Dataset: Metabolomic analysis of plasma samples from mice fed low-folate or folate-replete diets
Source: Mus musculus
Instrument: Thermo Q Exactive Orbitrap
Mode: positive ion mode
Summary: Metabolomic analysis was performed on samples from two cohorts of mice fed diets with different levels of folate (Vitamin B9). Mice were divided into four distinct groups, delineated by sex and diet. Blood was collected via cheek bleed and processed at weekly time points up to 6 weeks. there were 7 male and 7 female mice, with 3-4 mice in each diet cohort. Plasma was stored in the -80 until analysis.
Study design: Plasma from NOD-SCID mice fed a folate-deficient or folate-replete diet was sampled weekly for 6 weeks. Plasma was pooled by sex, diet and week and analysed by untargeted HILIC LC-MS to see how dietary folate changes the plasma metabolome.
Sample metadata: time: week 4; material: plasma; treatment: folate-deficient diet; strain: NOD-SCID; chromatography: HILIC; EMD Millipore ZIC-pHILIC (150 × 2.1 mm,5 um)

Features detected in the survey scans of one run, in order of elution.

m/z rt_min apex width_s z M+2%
743.692 9.39 1.9e5 15 - -
294.060 9.39 1.5e5 6 - -
829.326 9.39 1.3e5 12 - -
441.997 9.41 1.2e5 11 - -
744.680 9.43 4.0e5 13 - -
708.230 9.43 3.3e5 11 - -
121.966 9.43 3.0e5 171 - -
873.328 9.43 2.6e5 15 - -
251.037 9.43 2.3e5 9 - -
316.982 9.43 2.3e5 14 - -
868.456 9.43 1.6e5 11 - -
213.123 9.43 1.1e5 26 - -
803.466 9.45 3.4e5 7 - -
420.015 9.45 2.6e5 8 - -
484.106 9.45 2.2e5 12 - -
212.178 9.45 2.0e5 11 - -
523.049 9.45 2.0e5 7 - -
744.919 9.45 1.9e5 13 - -
185.960 9.45 1.6e5 13 - -
365.105 9.47 4.0e5 13 - -
398.033 9.47 3.2e5 8 - -
710.875 9.47 2.3e5 17 - -
273.018 9.47 1.8e5 9 - -
704.576 9.47 1.6e5 33 - -
87.055 9.51 2.1e5 13 - -
178.123 9.51 1.4e5 23 - -
750.295 9.51 1.2e5 6 - -
176.103 9.53 3.7e5 12 - -
970.363 9.53 1.9e5 13 - -
676.219 9.53 1.8e5 16 - -
744.391 9.53 1.5e5 11 - -
177.025 9.53 1.4e5 10 - -
822.910 9.53 1.3e5 8 - -
762.590 9.53 1.2e5 23 - -
192.131 9.53 1.1e5 14 - -
212.175 9.55 1.9e5 36 - -
822.961 9.55 1.7e5 15 - -
750.346 9.55 1.2e5 11 - -
369.351 9.55 1.2e5 30 - -
209.978 9.55 8.9e4 6 - -
